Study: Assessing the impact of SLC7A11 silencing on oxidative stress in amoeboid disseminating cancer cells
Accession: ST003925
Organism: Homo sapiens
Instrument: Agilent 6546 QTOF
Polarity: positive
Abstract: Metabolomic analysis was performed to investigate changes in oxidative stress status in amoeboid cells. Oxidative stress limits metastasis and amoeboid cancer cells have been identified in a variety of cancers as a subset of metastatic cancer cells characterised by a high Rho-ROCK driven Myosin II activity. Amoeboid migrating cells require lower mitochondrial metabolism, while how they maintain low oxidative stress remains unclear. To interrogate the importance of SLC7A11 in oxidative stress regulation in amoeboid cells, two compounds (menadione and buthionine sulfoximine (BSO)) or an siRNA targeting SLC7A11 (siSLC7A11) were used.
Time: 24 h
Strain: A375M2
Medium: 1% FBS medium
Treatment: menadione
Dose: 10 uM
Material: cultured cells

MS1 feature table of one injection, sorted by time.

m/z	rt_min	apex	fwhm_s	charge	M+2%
895.507	18.83	6.1e3	6	1	-
340.391	18.84	1.2e4	5	-	-
221.094	18.84	7.4e3	4	-	-
367.127	18.86	2.1e4	6	1	-
592.333	18.86	1.2e4	9	1	-
397.138	18.86	1.2e4	6	1	-
581.253	18.86	1.1e4	7	1	-
542.318	18.86	8.0e3	11	1	-
757.399	18.86	7.1e3	6	1	-
520.337	18.86	6.5e3	11	-	-
413.238	18.86	6.2e3	6	-	-
487.226	18.86	5.8e3	8	-	-
413.190	18.88	2.7e4	7	1	-
563.372	18.88	1.6e4	7	1	-
1051.527	18.88	8.4e3	6	1	36
1052.543	18.88	5.8e3	4	1	-
558.416	18.88	5.6e3	7	-	-
537.125	18.88	5.6e3	4	-	-
572.268	18.89	5.9e3	7	-	-
147.079	18.91	3.0e4	6	1	-
761.388	18.91	2.4e4	7	1	23
528.304	18.91	1.3e4	6	1	-
550.286	18.91	1.2e4	6	1	-
547.247	18.91	9.7e3	6	1	-
481.400	18.91	5.9e3	6	1	-
387.088	18.91	5.6e3	6	-	-
576.265	18.93	3.5e4	6	1	-
885.516	18.93	2.9e4	6	1	26
554.283	18.93	2.7e4	6	1	-
519.345	18.93	1.7e4	7	-	-
598.246	18.93	1.5e4	6	1	-
119.084	18.93	8.9e3	6	-	-
901.508	18.93	6.8e3	6	1	-
347.180	18.94	2.4e4	6	1	-
268.297	18.94	7.9e3	5	-	-
514.391	18.94	7.6e3	8	-	-
498.302	18.96	8.7e3	6	1	-
369.381	18.96	7.7e3	18	1	-
475.320	18.98	3.2e4	7	1	8
251.123	18.98	9.2e3	6	-	-
470.364	18.98	8.3e3	7	1	-
504.276	18.98	6.2e3	7	-	-
540.421	18.99	2.8e4	5	1	-
457.150	18.99	1.1e4	6	1	-
134.098	18.99	7.9e3	71	-	-
569.380	18.99	7.1e3	29	-	-
437.211	18.99	6.7e3	14	-	-
435.169	18.99	6.0e3	7	-	-
388.384	19.01	8.5e3	16	-	-
337.117	19.01	5.7e3	7	-	-
311.292	19.03	1.6e4	6	1	-
556.452	19.03	1.3e4	6	1	-
651.335	19.03	1.2e4	6	1	-
673.317	19.04	1.4e4	6	1	-
426.339	19.04	9.3e3	7	1	-
695.297	19.04	7.9e3	5	1	-
421.196	19.04	7.5e3	6	-	-
756.544	19.04	5.8e3	30	-	-
943.670	19.06	7.0e3	14	-	-
200.199	19.06	6.9e3	7	-	-
472.226	19.06	6.8e3	7	-	-
409.234	19.06	6.1e3	6	-	-
241.176	19.08	7.0e3	6	-	-
539.314	19.08	6.7e3	8	1	-
382.313	19.08	6.2e3	7	-	-
365.285	19.08	5.8e3	6	-	-
299.217	19.09	2.8e4	7	1	-
354.407	19.09	1.0e4	4	-	-
428.370	19.11	7.6e3	11	-	-
642.234	19.11	7.1e3	5	-	-
255.191	19.11	6.3e3	7	-	-
574.247	19.13	2.6e4	6	1	-
389.266	19.13	1.2e4	7	-	-
618.311	19.14	1.8e4	8	1	-
351.175	19.14	1.8e4	15	1	-
439.227	19.14	1.3e4	15	1	-
556.368	19.14	6.8e3	5	-	-
596.330	19.16	1.4e4	9	1	-
353.190	19.18	6.1e3	24	-	-
592.332	19.19	1.0e4	9	1	-
513.339	19.19	9.8e3	16	-	-
491.357	19.19	7.1e3	15	-	-
1055.811	19.19	5.8e3	18	-	-
319.222	19.23	1.9e4	8	1	-
465.242	19.23	1.0e4	7	1	-
641.309	19.24	3.0e4	14	1	14
649.317	19.24	2.9e4	7	1	16
627.335	19.24	2.5e4	7	1	13
671.299	19.24	1.8e4	7	1	-
497.218	19.24	1.1e4	5	1	-
540.442	19.24	6.3e3	26	-	-
363.175	19.24	6.0e3	6	-	-
409.216	19.24	5.8e3	6	-	-
451.226	19.26	2.1e4	6	1	-
843.362	19.26	8.7e3	7	1	-
444.402	19.28	7.4e3	6	-	-
859.566	19.28	5.9e3	7	1	-
241.120	19.31	2.4e4	7	1	-
213.125	19.31	2.4e4	6	1	-
273.146	19.31	1.6e4	9	1	-
157.100	19.31	7.4e3	6	-	-
837.339	19.31	6.7e3	7	1	-
185.131	19.31	6.5e3	9	-	-
381.143	19.31	6.4e3	11	-	-
105.069	19.31	6.1e3	7	-	-
209.094	19.33	1.6e4	7	-	-
468.437	19.33	5.9e3	4	-	-
373.213	19.34	1.4e4	6	1	-
243.133	19.36	8.2e3	7	-	-
793.313	19.36	6.7e3	6	1	-
395.195	19.36	6.0e3	7	-	-
343.128	19.36	5.8e3	16	-	-
128.061	19.38	7.2e3	10	-	-
143.084	19.39	1.6e4	10	-	-
305.172	19.39	1.3e4	12	-	-
282.277	19.39	1.3e4	36	-	-
245.151	19.39	7.4e3	20	-	-
504.302	19.39	7.2e3	14	-	-
199.110	19.41	1.7e4	7	-	-
227.105	19.41	9.6e3	7	-	-
413.190	19.41	7.7e3	9	-	-
589.248	19.41	6.7e3	4	-	-
781.547	19.41	6.3e3	53	-	-
259.130	19.41	6.3e3	8	-	-
662.300	19.41	6.0e3	9	-	-
600.263	19.43	1.2e4	7	1	-
578.281	19.44	3.5e4	7	1	9
415.206	19.44	1.3e4	8	1	-
564.334	19.44	1.2e4	13	1	-
419.200	19.44	8.5e3	9	-	-
415.280	19.44	8.2e3	8	-	-
445.310	19.44	7.9e3	15	-	-
535.240	19.44	6.9e3	7	-	-
482.320	19.44	6.1e3	22	-	-
584.483	19.46	1.4e4	6	1	-
189.126	19.48	1.1e4	7	-	-
649.317	19.48	1.0e4	7	1	-
455.156	19.48	9.2e3	5	-	-
627.336	19.48	9.1e3	7	1	-
249.183	19.49	2.0e4	7	1	-
401.284	19.49	9.4e3	14	1	-
495.296	19.49	8.2e3	28	-	-
633.246	19.49	5.6e3	10	-	-
270.277	19.49	5.5e3	13	-	-
493.237	19.51	2.2e4	6	1	-
352.243	19.53	1.8e4	6	1	-
704.572	19.53	5.5e3	48	-	-
675.333	19.54	1.7e4	7	1	-
653.351	19.54	1.6e4	6	1	-
697.314	19.54	8.5e3	7	1	-
858.595	19.54	6.6e3	12	1	-
318.238	19.54	5.7e3	12	-	-
419.179	19.56	1.3e4	5	1	-
235.131	19.59	1.8e4	8	-	-
577.200	19.59	8.3e3	6	-	-
556.271	19.59	8.3e3	6	-	-
322.235	19.59	7.7e3	10	-	-
517.407	19.59	6.4e3	8	-	-
598.293	19.59	6.2e3	5	-	-
340.391	19.61	3.2e4	7	1	-
161.095	19.61	3.1e4	7	1	-
294.204	19.61	2.5e4	8	1	-
315.133	19.61	2.4e4	6	1	-
471.289	19.61	1.1e4	8	-	-
841.543	19.61	8.3e3	7	1	-
175.110	19.61	6.4e3	6	-	-
533.413	19.61	6.2e3	11	-	-
203.105	19.63	2.1e4	7	-	-
435.196	19.63	1.5e4	6	1	-
277.177	19.63	1.5e4	10	1	-
813.561	19.63	8.6e3	10	1	36
179.105	19.63	8.0e3	8	-	-
575.330	19.63	7.6e3	7	-	-
595.238	19.63	6.9e3	7	-	-
209.152	19.63	5.8e3	8	-	-
607.238	19.64	3.0e4	6	1	-
845.518	19.64	6.1e3	7	1	-
797.517	19.66	1.1e4	7	1	-
773.357	19.66	7.6e3	5	1	-
454.290	19.66	7.0e3	9	-	-
367.163	19.66	6.4e3	11	-	-
801.491	19.68	1.1e4	7	1	-
460.411	19.68	8.9e3	5	-	-
568.452	19.69	2.3e4	5	1	-
381.143	19.69	1.2e4	7	1	-
571.217	19.69	7.4e3	5	-	-
451.226	19.71	1.2e4	14	1	-
558.269	19.71	9.1e3	5	-	-
487.356	19.71	6.0e3	67	-	-
365.111	19.71	5.6e3	6	-	-
679.330	19.74	3.2e4	6	1	11
701.312	19.74	2.8e4	7	1	-
757.465	19.74	1.8e4	6	1	-
753.493	19.74	1.5e4	7	1	-
569.379	19.74	1.2e4	39	-	-
723.294	19.74	1.1e4	7	1	-
753.511	19.74	8.2e3	6	-	-
671.452	19.74	7.2e3	19	2	-
479.258	19.76	2.1e4	7	1	-
530.420	19.76	7.7e3	4	-	-
517.417	19.76	5.5e3	11	-	-
399.235	19.78	1.7e4	6	-	-
437.190	19.78	1.5e4	7	-	-
416.261	19.78	1.3e4	7	1	-
458.283	19.78	9.6e3	5	1	-
713.439	19.79	2.1e4	7	1	-
709.466	19.79	2.1e4	7	1	15
497.211	19.79	1.9e4	5	1	-
518.318	19.79	1.4e4	13	-	-
496.336	19.79	1.3e4	15	-	-
565.293	19.79	8.0e3	6	-	-
704.510	19.79	6.9e3	8	1	-
708.486	19.79	6.7e3	7	-	-
262.142	19.79	5.5e3	6	-	-
1019.602	19.81	2.4e4	7	1	26
526.272	19.81	1.6e4	6	1	-
512.282	19.81	1.3e4	7	1	-
225.110	19.81	1.2e4	6	-	-
955.422	19.81	1.1e4	5	-	-
530.319	19.81	1.1e4	8	1	-
709.486	19.81	6.6e3	6	-	-
680.299	19.81	5.7e3	5	-	-
395.203	19.83	3.5e4	5	1	-
552.302	19.83	1.2e4	8	1	-
467.223	19.83	1.1e4	6	-	-
669.413	19.84	3.1e4	7	-	-
665.440	19.84	2.8e4	7	1	-
565.228	19.84	1.5e4	9	1	-
660.483	19.84	9.7e3	7	1	-
272.108	19.84	9.1e3	5	-	-
665.460	19.84	8.1e3	6	-	-
664.457	19.84	8.0e3	7	-	-
519.410	19.86	1.2e4	5	1	-
293.172	19.86	1.1e4	6	-	-
480.402	19.86	8.6e3	6	-	-
593.289	19.89	1.7e4	6	1	-
626.391	19.89	1.3e4	7	1	-
620.432	19.89	8.1e3	7	-	-
475.227	19.91	3.2e4	6	-	-
445.253	19.91	1.5e4	6	1	-
616.458	19.91	1.1e4	7	1	-
746.366	19.91	5.4e3	5	-	-
511.189	19.93	1.2e4	6	-	-
